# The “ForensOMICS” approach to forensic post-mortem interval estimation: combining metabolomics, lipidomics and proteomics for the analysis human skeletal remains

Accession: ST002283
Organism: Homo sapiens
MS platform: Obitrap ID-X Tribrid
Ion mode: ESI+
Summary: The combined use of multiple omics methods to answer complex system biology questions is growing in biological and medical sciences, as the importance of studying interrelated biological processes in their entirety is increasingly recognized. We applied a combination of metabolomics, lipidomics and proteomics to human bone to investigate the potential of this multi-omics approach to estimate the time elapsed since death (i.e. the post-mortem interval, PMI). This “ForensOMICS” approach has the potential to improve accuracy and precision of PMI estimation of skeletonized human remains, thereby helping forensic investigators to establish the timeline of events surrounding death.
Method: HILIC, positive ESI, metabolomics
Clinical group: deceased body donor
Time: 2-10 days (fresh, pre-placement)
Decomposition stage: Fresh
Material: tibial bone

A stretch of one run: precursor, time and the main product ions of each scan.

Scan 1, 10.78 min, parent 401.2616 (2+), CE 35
722.7119[17.9]; 412.8244[17.9]; 367.7786[19.2]; 338.8668[16.4]; 293.0651[16.1]; 283.6588[16.6]; 273.0194[17.8]; 255.6649[16.9]; 198.4306[14.6]; 194.4475[14.1]; 173.4649[100.0]; 173.4554[48.2]; 170.0891[15.7]; 160.7851[13.6]; 145.0784[13.7]; 135.9520[16.6]; 133.0856[17.2]; 127.8391[13.5]; 117.7347[12.2]; 116.2529[12.8]; 99.5320[10.7]; 97.6173[10.0]; 95.4454[8.7]; 89.0592[14.3]; 87.3097[8.7]

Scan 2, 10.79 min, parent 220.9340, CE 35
133.1541[15.5]; 90.9762[100.0]; 85.0749[15.2]; 60.0186[13.8]

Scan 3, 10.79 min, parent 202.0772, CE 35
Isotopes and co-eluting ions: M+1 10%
202.0770[100.0]; 138.0368[3.7]; 72.0803[14.5]; 59.0294[3.8]; 52.9458[3.7]

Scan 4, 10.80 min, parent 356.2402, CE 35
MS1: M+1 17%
356.2401[100.0]; 339.2128[16.6]; 269.9861[14.6]; 133.0556[15.8]; 90.9761[33.6]; 70.0647[52.0]

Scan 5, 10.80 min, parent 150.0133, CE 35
150.0128[68.0]; 124.5343[56.1]; 120.0027[60.6]; 79.3652[55.7]; 77.8574[56.8]; 62.9813[100.0]; 61.8577[49.8]; 54.1315[53.3]; 51.3944[52.8]

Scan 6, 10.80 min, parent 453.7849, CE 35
327.3126[78.9]; 291.1896[87.0]; 275.9016[100.0]; 239.9617[89.0]; 160.0695[90.4]; 138.0927[83.9]; 83.0460[84.8]

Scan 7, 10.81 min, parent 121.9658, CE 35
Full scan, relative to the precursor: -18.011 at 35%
112.3344[65.1]; 93.0569[100.0]; 87.9963[51.1]; 74.4389[47.9]; 71.9828[49.4]; 69.7638[45.8]; 57.8192[52.4]; 54.8879[68.5]

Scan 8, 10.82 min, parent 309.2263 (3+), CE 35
458.8139[25.7]; 378.0977[22.2]; 340.4308[24.6]; 330.4370[24.4]; 278.7304[22.1]; 214.4483[21.7]; 173.4583[100.0]; 169.2847[19.0]; 150.5651[19.0]; 138.6527[22.1]; 119.4233[15.5]; 112.6309[15.6]; 107.1074[17.0]; 98.8181[12.1]; 98.4141[14.1]; 97.2545[15.6]

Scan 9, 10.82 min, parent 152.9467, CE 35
108.0442[80.0]; 77.0450[62.0]; 73.0524[78.6]; 67.9157[65.4]; 58.0811[100.0]

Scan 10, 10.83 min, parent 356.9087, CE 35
340.3980[27.0]; 296.2928[36.6]; 245.7324[24.7]; 220.9338[55.1]; 182.1356[26.2]; 159.1989[25.5]; 90.9761[100.0]; 70.0646[40.6]

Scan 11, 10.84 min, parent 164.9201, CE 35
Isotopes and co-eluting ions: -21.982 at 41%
102.0332[79.5]; 101.6971[77.9]; 92.8678[85.3]; 75.7506[80.7]; 73.4440[78.2]; 65.1618[88.3]; 62.9815[100.0]; 51.7615[94.2]; 50.7988[75.0]

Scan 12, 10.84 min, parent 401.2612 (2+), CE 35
766.2299[47.1]; 513.2471[43.1]; 240.3124[43.0]; 191.4507[32.1]; 177.1103[48.4]; 173.4582[56.5]; 173.3190[33.8]; 154.8414[30.4]; 151.6955[29.4]; 148.8376[29.8]; 147.3698[44.2]; 147.3613[100.0]; 147.3519[50.5]; 147.3421[50.9]; 147.3332[37.3]; 138.8365[28.6]; 110.3065[27.4]; 110.2280[21.4]; 109.8461[24.3]; 104.2817[21.1]; 90.0799[22.0]; 89.0592[30.7]; 88.3468[20.8]

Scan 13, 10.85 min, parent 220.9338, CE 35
208.1624[22.0]; 182.9975[21.5]; 119.1198[21.1]; 90.9762[100.0]

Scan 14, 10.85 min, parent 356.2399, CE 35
356.2400[100.0]; 354.0993[14.2]; 297.1384[15.5]; 220.9341[15.8]; 129.1018[13.8]; 102.9540[15.9]; 90.9761[31.8]; 74.0273[13.9]; 71.9176[14.5]; 70.0648[15.7]

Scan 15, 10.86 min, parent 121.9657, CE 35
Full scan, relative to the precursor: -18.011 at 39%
94.0649[75.8]; 80.0490[100.0]; 70.0000[65.8]; 65.9962[75.3]

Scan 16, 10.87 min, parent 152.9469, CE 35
145.6149[92.2]; 142.8730[96.8]; 129.3016[97.8]; 106.5521[89.3]; 63.7660[95.8]; 62.3849[76.1]; 60.9398[82.4]; 59.7659[100.0]; 53.6744[87.5]; 51.8889[83.5]

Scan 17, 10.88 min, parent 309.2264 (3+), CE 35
800.8090[15.6]; 620.5051[12.1]; 620.3796[14.1]; 434.7260[13.9]; 301.4449[11.1]; 244.8689[9.8]; 173.4628[100.0]; 173.4537[20.1]; 167.3030[8.1]; 158.3445[8.9]; 140.0179[7.7]; 139.4400[8.5]; 124.1842[7.6]; 115.3649[8.1]; 114.0475[7.4]; 106.4383[6.9]; 100.9338[6.0]; 100.7350[6.3]; 99.7951[5.7]; 95.6700[5.8]

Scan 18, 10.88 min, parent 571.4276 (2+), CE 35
981.2760[56.7]; 488.5212[46.1]; 444.4946[42.0]; 432.5219[43.3]; 315.1951[40.7]; 297.8818[53.9]; 220.9337[38.5]; 183.6443[44.8]; 182.9399[37.3]; 176.8887[42.3]; 173.4604[100.0]; 166.2079[44.7]; 162.3712[41.5]; 159.7560[33.3]; 159.3116[36.4]; 152.6028[42.3]; 147.3722[88.8]; 147.3627[91.7]; 147.3539[68.8]; 147.3447[53.4]; 133.0853[83.2]; 130.2503[35.4]; 116.9998[30.5]; 115.4481[33.1]; 114.8162[33.6]; 114.0452[30.7]; 112.6714[32.9]; 112.4969[32.0]; 110.3914[24.2]

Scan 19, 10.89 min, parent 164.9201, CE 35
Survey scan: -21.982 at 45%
154.3896[76.1]; 93.4892[81.5]; 86.9366[78.5]; 77.9263[80.8]; 68.0720[86.2]; 65.2653[100.0]; 62.6284[98.6]; 59.4976[77.1]; 55.6757[75.5]; 51.5705[81.5]; 51.1285[79.2]

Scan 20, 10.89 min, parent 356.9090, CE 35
327.3965[20.7]; 296.2928[26.5]; 237.2976[21.7]; 220.9341[63.3]; 215.0598[17.7]; 194.8675[16.6]; 169.0321[18.8]; 136.0504[22.1]; 90.9762[100.0]; 74.0980[17.4]

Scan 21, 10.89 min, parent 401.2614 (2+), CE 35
431.9058[60.0]; 401.2610[95.4]; 283.1763[58.3]; 220.6906[46.9]; 173.4643[81.1]; 173.4575[78.0]; 172.6472[44.9]; 147.3854[42.8]; 147.3666[87.2]; 147.3588[100.0]; 147.3483[56.2]; 147.3399[64.9]; 147.3306[39.5]; 140.4433[37.1]; 133.0851[82.1]; 124.0188[38.1]; 121.3564[36.5]; 113.6312[35.3]; 111.5208[35.9]; 108.0334[37.7]; 101.4233[27.3]; 100.2637[31.9]; 90.9438[26.5]; 90.0525[26.7]; 89.8523[25.6]; 89.0592[66.7]

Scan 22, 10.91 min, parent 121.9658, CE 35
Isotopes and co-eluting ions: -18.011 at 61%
85.1039[86.5]; 79.0540[100.0]; 57.0780[83.0]

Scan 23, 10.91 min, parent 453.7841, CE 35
320.3382[94.6]; 286.3569[100.0]; 148.8239[74.9]; 135.9126[78.0]; 78.9700[72.8]

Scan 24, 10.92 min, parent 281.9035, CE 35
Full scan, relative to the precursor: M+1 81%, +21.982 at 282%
191.2234[55.2]; 165.8454[56.3]; 90.9763[100.0]

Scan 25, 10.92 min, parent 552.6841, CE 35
541.5292[42.0]; 343.9496[38.8]; 240.8925[44.2]; 203.1857[38.4]; 133.0854[51.5]; 112.8922[38.0]; 101.9623[38.1]; 89.0593[100.0]; 74.0569[38.6]

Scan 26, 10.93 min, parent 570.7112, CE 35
429.5268[85.5]; 329.1536[70.6]; 229.8380[69.6]; 223.7564[63.8]; 166.8245[67.3]; 146.1323[62.9]; 94.0818[61.2]; 89.0593[100.0]

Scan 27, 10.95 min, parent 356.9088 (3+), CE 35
1051.6570[26.9]; 995.0272[29.7]; 868.8471[27.6]; 794.7896[28.7]; 296.2939[28.3]; 290.9540[24.5]; 288.9209[72.8]; 242.1492[24.3]; 238.4262[24.1]; 229.1542[32.3]; 220.9337[100.0]; 190.0058[20.4]; 188.2311[22.2]; 182.6809[22.4]; 173.4611[59.8]; 147.3702[19.4]; 147.3614[43.9]; 147.3519[46.6]; 147.3428[34.5]; 147.3344[25.9]; 119.4480[19.7]; 107.7173[14.9]; 103.8786[13.9]

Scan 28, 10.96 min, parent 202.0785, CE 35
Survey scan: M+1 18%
202.0768[100.0]; 181.0108[3.1]; 171.1801[3.9]; 162.1093[3.5]; 144.9925[3.1]; 124.0262[2.9]; 112.9661[2.8]; 102.0906[4.8]; 100.8976[3.1]

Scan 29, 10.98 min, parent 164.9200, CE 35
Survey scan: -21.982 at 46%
164.9198[100.0]; 135.1411[81.4]; 120.1783[82.9]; 86.6192[71.5]; 62.9531[67.5]; 62.3453[63.3]; 59.6738[71.1]; 53.5586[72.5]; 52.5919[74.7]; 52.1803[64.1]

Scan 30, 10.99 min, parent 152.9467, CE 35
138.0443[91.5]; 122.5956[100.0]; 97.7071[85.9]; 94.9315[67.2]; 89.4398[77.9]; 73.3674[83.1]; 71.0574[75.4]; 67.8770[80.3]; 55.5245[72.4]

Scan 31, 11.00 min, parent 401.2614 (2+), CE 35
801.0522[49.9]; 330.2608[43.3]; 310.9020[37.6]; 244.4214[40.2]; 220.8635[54.1]; 200.1749[48.4]; 191.7298[34.2]; 177.1118[52.0]; 173.4598[100.0]; 165.7498[40.5]; 152.8474[35.3]; 151.3337[35.1]; 136.3814[32.6]; 135.0727[33.5]; 121.2996[32.7]; 117.4228[29.2]; 111.5205[30.8]; 109.4456[29.1]; 93.1274[23.8]; 89.2418[24.1]; 89.0592[33.0]

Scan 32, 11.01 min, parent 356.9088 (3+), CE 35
973.9466[46.2]; 848.0189[45.6]; 633.9040[47.9]; 624.8470[45.3]; 301.7226[46.9]; 296.2946[46.9]; 288.9215[79.6]; 279.7178[40.9]; 262.0376[40.6]; 238.6937[36.9]; 231.2740[45.2]; 225.3605[36.4]; 220.9337[100.0]; 220.0537[43.5]; 211.1555[40.0]; 207.3435[36.7]; 183.5964[36.4]; 173.4597[88.1]; 147.3808[47.0]; 147.3721[36.3]; 147.3618[78.0]; 147.3528[55.6]; 147.3426[54.6]; 147.3341[44.9]; 132.8998[29.7]; 132.4019[33.1]; 128.7496[30.6]; 125.0700[28.1]; 116.2627[30.8]; 104.3430[23.0]; 102.2278[27.9]

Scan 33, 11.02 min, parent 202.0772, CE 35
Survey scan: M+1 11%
202.0770[100.0]; 173.4635[7.0]; 147.3788[4.5]; 147.3717[3.6]; 147.3620[8.4]; 147.3532[5.9]; 147.3439[5.9]; 147.3354[3.9]; 147.3257[2.8]; 138.9321[3.2]; 137.2171[2.7]; 128.5353[3.2]; 123.7518[3.5]; 89.2604[3.3]; 86.7262[3.9]; 73.7535[3.3]; 66.8636[2.9]

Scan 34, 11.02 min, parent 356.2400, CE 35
356.2397[100.0]; 228.9052[16.9]; 211.1539[19.2]; 201.9906[15.0]; 123.9105[15.8]; 90.9762[32.7]; 70.0648[37.6]

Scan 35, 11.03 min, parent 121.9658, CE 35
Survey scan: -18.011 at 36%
107.1367[58.4]; 94.0644[82.9]; 93.0567[100.0]; 54.9006[71.8]; 54.8955[62.2]

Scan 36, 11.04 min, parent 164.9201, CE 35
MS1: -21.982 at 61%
151.1023[89.5]; 96.0355[100.0]; 87.0480[93.1]; 76.9975[93.3]; 71.9599[91.7]; 50.0357[96.2]

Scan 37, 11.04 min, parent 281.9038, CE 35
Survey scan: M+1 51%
276.0982[62.5]; 111.9679[56.8]; 90.9761[100.0]; 86.9137[51.1]; 68.0427[44.8]; 67.0541[51.6]

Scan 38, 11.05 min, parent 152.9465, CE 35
147.8992[52.6]; 108.0438[100.0]; 101.8381[46.6]; 100.6541[46.4]; 98.0883[53.2]; 87.2154[51.4]; 87.1977[52.1]; 83.8063[51.8]; 69.3426[50.1]; 57.8286[60.3]

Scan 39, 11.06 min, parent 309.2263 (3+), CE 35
911.7891[16.8]; 897.1427[17.9]; 575.6861[19.4]; 541.4944[18.5]; 463.6167[18.1]; 381.6859[18.7]; 280.8922[17.7]; 278.8562[18.1]; 274.0499[20.2]; 257.8756[100.0]; 249.0602[20.2]; 204.6387[15.7]; 195.3089[14.1]; 185.5798[12.6]; 173.4633[26.9]; 173.4566[20.2]; 167.8807[34.4]; 147.5438[11.6]; 130.0473[12.6]; 124.2858[13.6]; 115.8644[15.9]; 110.2541[8.8]; 96.5822[9.3]

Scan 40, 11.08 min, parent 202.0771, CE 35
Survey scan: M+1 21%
202.0770[100.0]; 197.4812[3.0]; 173.4634[5.9]; 149.7117[3.2]; 137.2113[3.6]; 132.8004[3.4]; 108.7416[3.7]; 98.9554[3.0]; 76.7471[3.1]; 75.0855[3.8]; 60.2519[3.2]; 58.1075[3.5]
